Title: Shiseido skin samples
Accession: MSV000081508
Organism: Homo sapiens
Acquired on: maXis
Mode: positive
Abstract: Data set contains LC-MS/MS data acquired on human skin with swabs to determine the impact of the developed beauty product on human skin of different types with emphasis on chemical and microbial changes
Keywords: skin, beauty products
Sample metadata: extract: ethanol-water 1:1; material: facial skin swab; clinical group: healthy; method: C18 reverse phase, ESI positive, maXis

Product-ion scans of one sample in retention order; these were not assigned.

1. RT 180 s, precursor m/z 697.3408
Mass,Height
545.7815,100.0
622.0240,79.1
575.9144,66.2
384.0638,61.9
305.1210,53.2
483.0653,48.2
636.8226,48.2
474.4915,45.3
650.9564,45.3
286.9850,44.6
522.1157,44.6
559.2534,43.9
285.0641,41.0
367.0267,40.3
415.1513,38.8
557.7691,38.8
450.7552,35.3
468.1897,34.5
600.1051,33.1
607.0988,32.4
436.2272,28.8
573.2568,27.3
381.6678,25.9
562.6434,19.4
643.1097,14.4

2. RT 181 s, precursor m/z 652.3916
Mass,Height
635.3856,100.0
133.0861,58.1
177.1114,33.5
636.3903,16.4
131.0683,12.0
177.1452,11.7
439.6524,10.7
327.2178,10.1
89.0582,9.6
134.0958,9.6
322.0395,8.9
468.1698,8.9
353.2147,8.5
342.8246,8.0
649.3706,8.0
480.8895,7.5
207.1124,7.3
371.2297,7.3
384.9932,7.2
157.0894,7.0
271.0576,6.7
343.1471,6.7
445.1908,6.6
293.1686,6.5
503.3100,6.4
219.1297,6.2
353.9250,6.1
650.2656,5.9

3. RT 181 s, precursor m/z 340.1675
Mass,Height
291.9518,100.0
338.1694,96.9
90.0657,92.9
89.0604,80.3
264.8754,79.6
248.9367,70.1
297.1025,67.0
338.2034,65.4
210.1009,63.0
306.0717,62.2
301.9017,55.9
338.1058,54.4
253.1164,52.0
183.1046,48.8
317.1510,46.5
321.1878,44.9
279.2266,44.1
294.2639,36.2
133.0813,28.4
277.9357,18.1
245.9800,14.2
323.1690,8.7

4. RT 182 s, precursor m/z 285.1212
Mass,Height
218.9032,100.0
154.1230,98.0
283.1879,98.0
257.0635,89.6
141.0932,87.6
255.9435,86.5
127.0389,74.0
241.0953,74.0
264.0793,73.0
181.1164,61.5
97.1053,58.3
269.7200,39.6
244.1312,33.3
94.9600,18.8
115.8375,18.8

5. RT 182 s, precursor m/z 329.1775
Mass,Height
133.0852,100.0
89.0583,99.6
191.1066,55.4
309.1792,48.8
242.0059,45.4
179.1162,45.0
164.9806,40.8
140.1407,40.0
306.2662,39.6
162.9487,38.3
275.2140,37.1
244.1304,36.3
188.0909,35.4
320.8834,35.4
181.0513,33.7
216.1334,33.3
299.3555,33.3
261.1342,32.1
327.2720,29.6
221.1371,29.2
283.1806,29.2
327.2123,27.9
312.9190,27.5
178.1098,26.7
195.1348,23.3
313.9209,22.5
263.1010,17.9
299.8653,10.8

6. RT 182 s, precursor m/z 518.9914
Mass,Height
507.4991,100.0
498.9975,69.3
177.1112,67.0
147.1042,65.9
221.1391,64.8
517.3242,49.4
472.0296,38.9
489.5012,36.3
133.0808,35.2
244.8709,34.1
398.2346,31.8
135.1041,31.1
223.0242,31.1
191.1213,30.0
417.3822,30.0
233.0810,29.6
103.0843,29.2
507.9979,29.2
187.0598,27.3
330.9551,27.0
341.2090,27.0
212.0990,24.7
461.0841,24.3
211.1009,22.5
250.9039,22.1
299.9231,21.4
311.1424,21.0
397.8352,20.6

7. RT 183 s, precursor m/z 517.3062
Mass,Height
103.0737,100.0
133.0850,51.7
147.1001,51.5
177.1114,49.9
89.0586,37.2
221.1368,16.0
117.0893,15.6
191.1292,13.7
283.1788,13.5
265.1596,11.2
507.4970,10.2
498.4937,8.3
327.2049,8.0
253.1656,7.7
473.2929,7.2
205.1441,7.1
219.1261,6.9
211.0904,6.6
134.0883,6.5
175.0913,6.3
239.1451,5.9
510.2795,5.8
309.1889,5.4
178.1133,4.9
107.0691,4.7
235.1664,4.4
329.2048,4.0
446.9341,3.9

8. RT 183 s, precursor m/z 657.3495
Mass,Height
384.2335,100.0
479.5296,99.1
179.0634,89.7
121.1224,82.0
580.1042,77.8
551.5208,76.9
182.0501,75.2
621.3125,70.1
606.9677,69.2
655.5726,68.4
603.9760,64.9
368.9005,64.1
181.0467,62.4
614.2128,61.5
534.9785,60.7
583.6219,60.7
378.8398,58.1
345.1373,57.2
603.7862,50.4
366.9717,48.7
454.9628,48.7
642.8141,48.7
559.8817,47.9
562.1522,44.4
386.1174,38.5
446.1884,36.8
594.0637,20.5
338.3171,16.2

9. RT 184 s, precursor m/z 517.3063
Mass,Height
147.1006,100.0
103.0782,68.8
177.1143,65.4
507.4905,57.2
191.1271,51.7
133.0878,40.5
430.2698,26.0
117.0883,25.3
482.2015,25.3
238.1376,24.0
89.0643,22.8
134.0900,22.6
175.0993,21.3
498.4869,21.3
193.1402,21.1
178.1048,20.3
383.0450,19.6
508.0134,18.6
235.1514,18.4
327.2056,18.1
439.0971,16.5
341.2490,16.2
368.9760,16.2
131.0956,16.0
467.2902,15.8
229.9203,15.6
452.8459,15.6
429.2752,15.4

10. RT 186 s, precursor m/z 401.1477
Mass,Height
383.1470,100.0
330.1095,41.7
384.1532,29.7
167.0705,25.0
177.1094,20.4
331.1131,20.4
339.1249,17.5
133.0940,17.1
311.9171,17.1
195.1168,14.2
340.1473,14.2
343.1111,14.0
247.0785,13.0
399.1935,12.4
389.1083,12.0
159.0841,10.9
193.0462,10.9
233.1349,10.9
310.0706,10.9
254.0517,10.8
265.0872,10.7
276.0711,10.7
351.1201,10.7
250.0617,10.6
89.0565,10.3
292.0974,10.3
333.1157,10.1
273.0762,9.9

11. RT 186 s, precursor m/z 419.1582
Mass,Height
401.1590,100.0
330.1075,66.5
383.1529,53.8
315.0846,34.6
247.0964,28.4
331.1114,25.5
167.0726,24.4
343.1169,23.5
402.1565,20.1
368.1247,19.8
207.0537,17.5
217.0870,15.6
265.0995,15.4
133.0819,15.2
205.0842,14.9
369.1271,14.7
263.0641,13.0
351.1191,12.6
384.1545,11.5
328.2128,11.1
177.0426,10.8
349.1884,10.7
233.0978,10.7
173.0553,10.5
316.0927,10.4
393.2240,10.3
131.0360,10.1
251.0677,10.1

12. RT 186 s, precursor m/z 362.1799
Mass,Height
325.1569,100.0
182.0457,94.4
289.3392,89.7
317.0211,86.9
351.1554,86.0
127.0679,81.3
293.1286,80.4
316.9118,70.1
346.0866,63.6
360.2396,60.8
250.9832,56.1
93.0644,49.6
163.0757,43.9
328.1310,43.0
351.7035,43.0
221.0685,16.8

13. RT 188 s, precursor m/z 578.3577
Mass,Height
561.3471,100.0
133.0851,44.2
103.0740,40.5
147.1010,25.0
89.0592,16.1
562.3548,15.0
177.1107,11.1
563.3481,8.6
191.1276,6.2
235.1555,5.8
279.1796,5.6
429.2655,5.6
327.2001,5.4
221.1361,4.6
517.3116,3.6
117.0895,3.5
371.2319,3.3
341.2148,3.3
415.2421,3.2
381.4279,3.0
514.0138,2.9
397.2545,2.9
328.2048,2.8
285.8189,2.7
470.8050,2.6
385.2498,2.4
562.3036,2.4
504.7367,2.3

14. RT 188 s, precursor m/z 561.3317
Mass,Height
133.0854,100.0
103.0752,82.8
147.0997,50.6
177.1116,45.7
283.1756,27.0
517.3172,23.8
235.1552,22.2
265.1629,22.0
221.1402,18.9
131.0650,18.8
191.1248,17.0
89.0602,16.9
219.1252,15.2
473.3003,12.2
511.0074,12.1
239.1538,10.5
253.1563,10.3
385.2385,10.1
466.6725,10.0
191.1620,9.8
293.1225,9.8
327.1987,9.8
519.0143,9.7
202.1039,9.5
515.5146,9.4
527.5250,9.4
240.1473,9.1
299.0866,9.1

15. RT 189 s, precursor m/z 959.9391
Mass,Height
291.0839,100.0
520.5638,90.2
406.1511,78.9
376.1180,76.8
787.2633,53.5
144.0641,50.7
732.7070,50.7
197.1162,49.3
627.1624,49.3
772.7574,48.6
585.8622,47.9
299.1237,45.8
483.2087,42.3
434.1262,40.2
308.1193,38.7
293.1618,37.3
803.6091,35.2
862.1796,33.1
728.3834,32.4
295.0119,31.0
957.9862,31.0
442.0899,29.6
577.1973,29.6
813.6180,29.6
958.0180,28.9
715.7343,26.1
661.6054,25.4
870.6013,23.3

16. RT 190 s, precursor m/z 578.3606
Mass,Height
147.1087,100.0
562.3637,100.0
575.3193,95.6
477.7891,94.8
366.9891,92.2
408.8745,84.4
253.1408,82.6
561.3759,81.7
509.8037,76.6
493.0678,73.9
320.8981,67.0
352.1548,64.3
516.3952,61.7
422.2970,60.8
557.9036,53.1
297.2371,52.2
230.9295,50.4
576.2025,47.8
436.7944,42.6
576.3385,40.9
431.1543,33.9
311.9544,31.3
174.0283,27.8
437.0837,27.0
425.0868,20.0
555.0894,15.6
489.5070,11.3

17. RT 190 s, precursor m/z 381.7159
Mass,Height
377.8681,100.0
99.0443,75.9
284.1369,73.0
258.0820,61.7
336.8896,60.3
252.1067,58.9
234.1277,58.2
293.1633,51.1
177.1291,48.2
364.2061,45.4
362.8666,42.6
284.8730,40.4
349.1161,38.3
359.2159,36.2
304.9756,34.1
341.2454,34.1
133.0853,27.7
277.1014,26.2
347.1364,22.0
325.1234,19.9
106.9608,12.8
132.0970,12.1

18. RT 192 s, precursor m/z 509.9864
Mass,Height
507.4963,100.0
215.1040,27.7
268.0743,27.5
494.8185,24.6
433.9443,23.5
471.6565,22.3
137.0555,22.1
124.0416,21.8
434.4959,21.6
492.8365,21.1
418.9021,20.9
507.9957,20.0
424.8332,19.7
352.9909,18.1
270.9184,17.4
472.8554,16.9
247.0693,15.3
139.1701,14.8
403.1558,14.1
356.8937,13.6
359.2499,13.6
285.1024,12.7
463.9945,12.7
227.9185,12.0
428.8380,11.3
498.4855,10.1
357.0939,9.6
223.0485,9.4

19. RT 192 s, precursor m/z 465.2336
Mass,Height
462.7384,100.0
463.2375,87.2
462.2399,56.5
454.7574,38.4
133.0825,35.1
432.2396,34.7
396.2069,27.9
352.8711,26.5
438.2362,26.3
440.5030,25.6
261.1283,25.3
269.1493,25.1
231.8988,24.9
420.3385,24.9
462.2734,23.7
90.0612,23.5
306.9801,23.5
433.2363,22.8
333.6531,22.6
293.1288,22.1
315.3661,21.6
417.8634,21.6
401.6969,20.5
440.2191,20.5
89.0591,20.2
239.1463,20.2
363.8505,20.2
156.0673,19.8

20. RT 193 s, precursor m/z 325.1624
Mass,Height
151.1089,100.0
301.0931,89.6
157.1214,83.3
181.0586,77.1
89.0610,76.0
266.2087,59.4
227.1446,57.3
278.9005,52.1
266.9485,44.8
105.0319,18.7
246.0301,18.7

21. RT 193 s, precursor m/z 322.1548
Mass,Height
103.0726,100.0
207.0542,90.5
300.1519,76.5
265.1019,57.0
189.0432,55.7
292.1717,50.2
266.9333,45.7
239.1456,45.3
147.0968,44.3
133.0896,42.5
182.1044,41.6
158.0656,41.2
221.1347,41.2
237.0596,37.6
227.0981,37.1
297.1347,37.1
221.0796,31.2
141.0921,29.9
178.1099,29.4
253.1122,27.6
293.0910,27.6
262.1417,26.7
282.1166,24.9
263.0628,24.4
297.1881,24.4
291.1009,23.1

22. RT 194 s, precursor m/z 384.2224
Mass,Height
205.1319,100.0
337.8892,27.0
257.0100,25.9
221.0135,22.4
381.1447,22.1
364.8784,21.1
237.0570,20.6
337.9227,19.3
273.9787,19.1
156.1357,18.6
302.8573,18.6
365.4033,18.6
381.1778,18.4
133.0816,17.8
308.8631,17.8
167.1062,17.1
301.9801,17.1
331.0515,16.4
191.0038,16.0
265.0620,15.8
339.2245,15.8
340.1194,15.6
177.1080,14.5
273.0456,14.0
184.1469,13.2
369.1689,12.5
367.2124,12.1
377.2328,11.8

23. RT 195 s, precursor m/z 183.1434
Mass,Height
156.1372,100.0
157.1390,16.8
100.0732,11.7
156.1782,8.2
159.9676,6.2
113.9755,5.6
131.9731,5.6
141.9684,4.5
120.9164,4.3
156.0830,4.0
152.9523,3.8
98.9745,3.2
167.0693,3.2
165.8377,2.8

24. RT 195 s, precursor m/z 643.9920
Mass,Height
641.3334,100.0
528.0120,39.5
205.0867,31.6
583.3361,31.6
506.6876,31.0
81.0299,30.4
642.3337,28.9
304.0851,27.2
580.7586,26.6
626.5783,26.0
471.3474,25.7
99.0452,24.3
479.1067,24.0
316.6784,23.7
562.4838,23.7
612.1931,23.1
247.1393,22.2
352.0559,21.3
534.7684,21.0
640.8405,20.8
468.4004,20.5
563.9102,19.3
207.0562,18.4
563.2082,17.2
270.9382,16.4
278.1630,16.4
520.8157,15.2
276.0495,14.6

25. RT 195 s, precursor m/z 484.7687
Mass,Height
476.2782,100.0
462.2368,98.1
133.0878,75.5
161.0608,51.7
483.2175,50.6
311.1802,49.1
355.2287,47.2
437.2416,46.4
401.2258,45.2
409.3483,45.2
481.2632,42.6
224.1101,41.0
320.8709,39.5
436.8711,38.7
446.8445,38.3
233.1360,37.6
183.0775,37.2
464.8929,36.8
465.2767,36.8
177.1091,36.4
277.1085,35.3
393.1768,35.3
324.1980,34.5
290.1961,34.1
438.2256,33.7
145.0865,33.0
317.1505,32.6
349.1880,31.8

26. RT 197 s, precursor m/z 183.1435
Mass,Height
156.1365,100.0
183.1456,79.2
162.0093,47.6
102.9716,42.3
143.9966,35.4
163.9689,34.2
159.9974,32.9
161.1003,32.5
165.1692,32.1
177.9796,28.9
141.9757,26.4
159.9664,24.8
100.9910,24.0
93.0654,20.3
88.9529,5.3

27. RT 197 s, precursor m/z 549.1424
Mass,Height
199.1327,100.0
526.9839,43.7
528.7998,41.4
298.8979,37.2
527.0117,34.5
519.5031,31.4
115.9478,30.7
207.1385,30.3
391.2056,29.9
526.5217,29.5
291.8955,28.7
547.2155,28.7
181.0494,28.4
386.1655,28.4
367.3919,28.0
239.1528,26.8
266.9503,26.8
503.1999,26.4
449.8004,25.7
228.0536,24.5
527.4934,24.5
115.9666,24.1
346.8533,23.0
438.8137,23.0
472.9382,21.8
339.1023,21.5
502.1002,21.5
489.3269,21.1

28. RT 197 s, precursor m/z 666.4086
Mass,Height
103.0715,100.0
447.8808,97.4
133.0837,77.3
361.8556,74.2
615.7586,73.6
320.0287,71.7
476.4884,65.4
449.3340,62.2
533.0855,62.2
514.8581,61.0
236.1518,52.8
237.0245,50.9
461.1110,46.5
396.8212,45.9
524.8374,45.9
611.0994,44.7
631.3824,44.0
455.0307,42.8
599.0840,40.9
233.0773,40.2
392.0733,37.1
558.5323,37.1
534.8573,36.5
650.3994,36.5
525.1937,34.6
268.9575,33.3
365.0615,31.4
495.1547,30.8

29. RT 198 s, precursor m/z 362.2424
Mass,Height
243.1605,100.0
244.1610,12.6
258.0505,10.6
138.0513,9.2
233.0794,8.4
330.1552,7.3
270.0732,7.1
298.1126,7.1
351.2040,6.9
340.9100,6.7
286.1846,6.3
99.0791,6.0
325.2310,5.1
342.1457,5.0
360.2959,4.7
306.1348,3.8
335.2133,3.3
182.1578,2.0

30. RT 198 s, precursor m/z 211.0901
Mass,Height
149.0579,100.0
150.0676,17.9
105.0296,14.7
151.0758,11.7
195.1323,5.8
192.9973,5.6
132.9699,3.7

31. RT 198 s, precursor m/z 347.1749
Mass,Height
153.1254,100.0
227.1645,69.1
173.1173,61.7
198.0778,60.3
248.8272,58.8
167.0630,56.6
337.9001,55.9
308.9275,50.7
172.1745,47.8
173.0810,45.6
331.1925,43.4
262.9359,42.6
193.0382,41.2
228.1287,39.7
232.9184,39.7
267.0886,39.0
169.1756,34.6
329.1638,33.1
327.8769,22.1
168.8606,13.2
311.3212,13.2

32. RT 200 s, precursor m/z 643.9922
Mass,Height
513.7574,100.0
422.9648,99.1
547.9233,96.5
411.8422,76.3
227.0720,72.8
467.3551,72.0
615.1436,67.6
195.1024,62.3
390.8813,59.7
642.2284,59.7
641.3514,58.8
572.7392,57.9
382.0901,56.2
365.1329,55.3
492.7814,55.3
283.0846,54.4
230.0488,53.5
506.8130,53.5
623.1357,50.9
211.1086,48.3
352.0651,46.5
566.0640,46.5
548.8028,43.9
496.2828,36.0
429.9793,34.2
438.8015,32.5
516.8716,31.6
623.3083,29.0

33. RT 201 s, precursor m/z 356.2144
Mass,Height
133.0840,100.0
89.0588,48.6
177.1106,32.3
221.1349,32.0
341.2215,31.0
195.0746,27.7
147.1001,23.8
239.1528,23.8
103.0712,19.6
354.2484,18.8
239.9373,18.6
338.9230,16.6
291.8702,15.7
183.1009,14.8
319.1511,14.2
162.1186,12.6
333.2277,12.2
278.9969,11.9
309.1824,11.1
235.9223,10.9
339.1322,10.9
272.8838,10.8
295.2581,10.6
104.8965,10.3
107.0775,9.9
338.8805,9.5
283.1686,9.3
337.8905,8.8

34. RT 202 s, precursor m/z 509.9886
Mass,Height
498.5001,100.0
310.8634,49.0
428.9368,38.6
339.9825,36.9
466.8802,36.9
251.0739,36.5
507.5033,34.5
359.9329,34.1
235.0927,31.7
119.0860,31.0
507.4746,30.3
359.2373,30.0
507.2562,29.3
261.0880,29.0
125.0575,24.8
246.9198,23.8
239.1268,23.4
458.7318,23.4
314.8377,22.1
499.4938,21.7
281.8524,21.4
395.4739,21.4
508.3747,19.3
503.8009,18.6
371.1477,17.9
308.9332,17.6
477.2203,17.2
434.9317,15.9

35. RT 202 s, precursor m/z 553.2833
Mass,Height
550.2848,100.0
151.0372,53.4
133.0854,41.0
550.7735,31.3
542.3026,29.7
261.1404,28.9
196.1219,28.3
269.1513,27.2
482.2582,27.0
464.1778,26.7
551.3212,26.7
495.1799,26.4
537.3047,26.2
284.8573,25.9
369.0866,25.9
393.2204,25.6
531.7539,24.0
526.9872,23.2
157.0800,22.6
437.2296,22.4
305.1483,21.6
410.1824,21.6
95.0476,20.0
223.0642,20.0
377.0924,19.4
393.8356,19.4
493.2885,19.4
534.1704,19.4

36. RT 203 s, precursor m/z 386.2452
Mass,Height
103.0755,100.0
133.0845,88.2
147.0976,47.1
366.6988,37.1
277.0982,35.5
364.8659,33.4
333.9209,31.5
380.2226,29.7
191.1310,29.2
177.1094,29.0
366.2254,28.3
234.1832,27.6
251.0735,26.4
380.7154,26.4
367.8798,25.0
308.9444,23.4
94.0666,23.2
239.1365,23.0
339.9150,22.7
89.0839,22.3
384.1473,21.1
273.0080,20.9
320.1725,19.7
166.0903,19.5
293.9016,19.3
309.1077,18.3
325.1336,18.3
174.0877,18.1

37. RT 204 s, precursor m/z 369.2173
Mass,Height
367.2043,100.0
103.0750,59.5
251.1267,53.3
89.0569,50.2
290.9094,31.9
259.1824,31.4
357.1646,29.4
102.0685,25.2
356.0997,23.4
251.9117,23.0
301.1288,21.0
353.2186,20.8
243.1461,20.1
249.1214,19.9
348.8649,19.9
265.1529,19.5
298.9855,19.5
164.1033,19.0
133.0844,18.6
352.1520,18.6
349.1901,17.9
241.1688,17.5
330.8822,16.1
330.1811,15.9
288.8347,15.7
90.0602,15.3
359.2509,15.3
367.2558,11.7

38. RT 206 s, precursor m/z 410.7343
Mass,Height
177.1117,100.0
147.1024,87.6
89.0599,76.1
402.2307,57.6
133.0833,38.9
103.0717,37.3
188.1028,35.3
402.7283,35.3
283.1760,31.8
160.0941,26.3
195.1455,25.2
409.2276,23.8
251.0823,23.0
265.1620,23.0
240.1142,21.7
391.2470,21.6
259.0889,21.2
378.3725,20.8
330.8752,20.7
407.9851,20.5
173.0992,19.7
232.1303,19.4
379.1611,19.0
388.9357,19.0
372.0935,18.5
195.1119,17.4
403.2440,17.2
219.1188,17.0

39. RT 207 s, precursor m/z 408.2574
Mass,Height
133.0841,100.0
103.0752,79.2
147.1025,65.7
388.2040,59.3
399.7539,55.3
89.0585,53.4
191.1297,37.6
402.7378,35.9
175.0924,34.5
177.1071,34.5
402.2351,31.9
263.0035,31.4
178.1558,30.5
195.1086,29.3
287.1160,28.8
166.0848,28.4
310.9864,26.5
316.8406,25.5
300.9144,24.1
392.8644,23.9
221.1354,22.5
178.1128,22.0
189.0430,21.8
368.8733,21.5
388.9193,21.5
390.0806,21.3
400.2371,21.3
104.1135,20.1

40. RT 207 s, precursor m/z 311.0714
Mass,Height
156.0766,100.0
156.0101,94.8
245.1027,34.5
108.0450,22.8
218.0245,16.0
173.0607,13.4
92.0485,9.7
157.0784,9.1
246.1020,6.9
93.0553,6.3
230.0811,5.6
309.2147,5.3
157.0159,5.0

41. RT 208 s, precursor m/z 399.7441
Mass,Height
103.0736,100.0
177.1081,92.6
191.1299,41.7
265.1593,30.4
181.0786,30.1
89.0565,29.4
260.0739,28.8
352.9140,28.8
101.0599,28.5
308.9810,28.1
189.0401,26.2
391.0669,26.2
165.1098,25.9
352.8723,25.9
363.0636,25.9
359.8576,25.2
357.1002,24.9
283.1756,22.3
363.2170,22.3
214.9196,22.0
285.9337,17.8
309.0012,17.8
382.0244,16.5
369.0996,11.7
188.0889,10.4
172.0800,8.4
356.8615,8.4
355.3195,6.8

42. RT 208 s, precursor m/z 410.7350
Mass,Height
409.2223,100.0
89.0582,78.1
402.7287,69.6
233.1054,61.2
147.1023,58.7
302.8827,50.2
293.1108,49.2
323.0900,47.8
408.9159,47.8
133.0861,47.3
104.0777,46.3
210.0017,46.3
217.1295,45.8
314.9687,44.8
375.1994,44.8
303.0811,44.3
355.9569,43.8
393.2242,43.8
254.1417,40.8
103.0673,40.3
161.0946,40.3
401.3952,39.8
350.8776,38.3
349.1699,37.8
191.0006,35.8
280.1366,32.3
107.0856,31.8
391.2486,31.8

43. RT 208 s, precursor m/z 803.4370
Mass,Height
686.1163,100.0
601.4944,92.9
697.0417,92.9
363.0297,86.8
445.4426,86.8
601.2795,86.8
284.0396,81.6
209.1310,78.9
690.7200,77.2
724.2134,69.3
239.1191,68.4
378.1707,67.5
171.0603,66.6
727.1194,65.8
759.8890,65.8
707.7154,64.9
669.8383,63.1
684.6956,61.4
787.2361,60.5
658.2447,59.6
454.9871,57.9
694.8149,57.9
183.0961,57.0
800.0444,53.5
312.0927,51.8
649.1562,48.2
330.1087,47.3
523.3177,44.7

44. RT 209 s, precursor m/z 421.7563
Mass,Height
103.0745,100.0
133.0851,83.6
177.1132,45.7
89.0577,35.0
221.1358,29.3
199.1230,23.4
147.1010,20.1
243.1543,13.0
175.0950,11.5
283.1737,10.8
191.1260,10.0
341.2177,9.6
232.1345,9.3
327.2043,8.4
148.1036,8.1
160.0877,8.1
107.0698,7.6
134.0901,7.2
239.1420,6.5
309.1907,6.2
259.1763,6.0
420.2329,6.0
419.2256,5.8
348.1483,5.6
87.0372,5.5
328.2064,5.4
353.2116,5.4
288.9191,5.3

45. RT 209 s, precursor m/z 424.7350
Mass,Height
103.0757,100.0
133.0852,96.2
89.0585,75.4
177.1111,71.7
147.1008,66.7
221.1379,34.2
210.1169,20.2
239.1434,19.6
283.1751,19.0
105.0821,15.4
104.0770,12.6
102.0670,10.3
298.8506,10.3
166.0882,9.9
269.9150,9.9
265.1726,9.7
358.0727,9.7
89.0879,9.4
350.8562,9.4
215.0150,8.8
205.0975,7.9
301.1602,7.8
177.1400,7.6

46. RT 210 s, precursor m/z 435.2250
Mass,Height
433.2234,100.0
89.0607,83.5
133.0922,81.4
103.0728,81.1
432.7334,74.5
424.2432,66.9
302.9168,50.7
221.1426,44.8
144.0750,43.8
346.8515,41.4
147.0812,39.3
210.1099,38.6
195.1100,36.2
151.0807,35.9
423.9252,35.5
320.9367,35.2
160.1083,34.8
424.7498,34.8
232.1334,33.4
395.2454,32.8
129.0704,31.7
134.0851,31.4
432.7787,31.0
181.0415,28.6
382.9590,28.6
250.0615,27.9
418.8378,27.9
285.2070,27.6

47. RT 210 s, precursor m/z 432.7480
Mass,Height
147.0970,100.0
133.0844,99.5
364.9148,82.0
107.0694,78.9
103.0735,75.8
89.0556,71.2
283.1747,65.5
407.9063,64.5
103.0378,61.4
205.0933,59.8
254.1434,59.8
177.1073,58.8
202.1034,58.3
262.1165,56.2
276.1609,54.1
317.1635,53.1
353.2106,52.6
372.2644,51.1
239.1519,49.0
382.8524,49.0
421.7653,47.4
412.8863,46.4
365.1880,45.9
328.9218,45.4
312.1603,44.9
207.0578,41.8
209.1377,40.2
189.0303,39.7

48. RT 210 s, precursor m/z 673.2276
Mass,Height
181.0490,100.0
331.1598,13.1
199.0591,12.8
313.0906,12.3
343.1005,11.6
182.0473,9.8
325.0953,8.2
632.6890,7.5
151.0384,7.0
314.0955,6.9
387.2576,6.6
343.1509,6.3
138.0299,6.3
344.1615,5.8
496.0964,5.8
618.7014,5.5
578.3511,5.2
239.0876,5.1
241.0759,5.1
264.1652,5.1
430.0960,4.8
569.6887,4.8
127.0790,4.8
217.0828,4.7
153.0520,4.6
241.1452,4.6
273.0856,4.5
626.8124,4.5

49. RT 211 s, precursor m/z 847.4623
Mass,Height
807.9975,100.0
847.4716,78.8
418.2405,40.9
675.9811,39.9
624.0026,38.9
242.1233,37.2
434.1344,34.9
735.6571,34.9
428.8685,33.5
564.9078,33.2
270.0922,32.2
339.2066,31.2
663.2136,29.9
720.1690,29.6
199.1130,27.6
600.2908,25.9
453.1327,25.2
630.0929,25.2
448.1609,24.9
520.3401,24.9
181.0471,23.9
419.9487,23.9
685.1975,23.9
759.6965,23.9
597.1938,22.9
259.1162,22.6
713.7178,21.9
667.9614,21.6

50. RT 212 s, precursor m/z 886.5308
Mass,Height
147.1008,100.0
434.1651,76.4
249.8429,72.3
618.4293,71.0
325.9932,61.5
756.9675,59.5
686.1926,56.8
595.0399,53.4
565.0944,52.0
489.3421,51.3
715.6970,50.7
818.7434,50.7
645.2742,49.3
844.2788,49.3
777.9259,48.7
864.1912,48.7
663.9626,47.3
373.1325,46.0
791.1541,45.3
431.0407,44.6
705.7120,43.2
248.0782,41.9
485.1314,41.9
880.5322,41.9
883.2486,41.2
293.1686,39.9
811.9857,39.9
792.0915,39.2

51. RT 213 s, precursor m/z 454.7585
Mass,Height
103.0730,100.0
133.0888,93.0
434.8693,45.2
366.8987,43.3
177.1100,42.1
228.0883,39.8
338.8954,37.6
221.1394,34.7
225.0532,34.4
263.1524,34.1
292.9183,33.1
284.1755,32.5
290.8905,31.5
301.1615,27.7
433.2442,26.8
236.0978,26.4
210.1153,25.8
385.8657,25.8
380.4067,24.5
320.1805,24.2
235.1209,23.9
235.1508,23.9
450.1454,22.9
147.0899,22.0
265.1335,21.7
367.8749,21.7
409.8906,21.0
178.1100,20.7
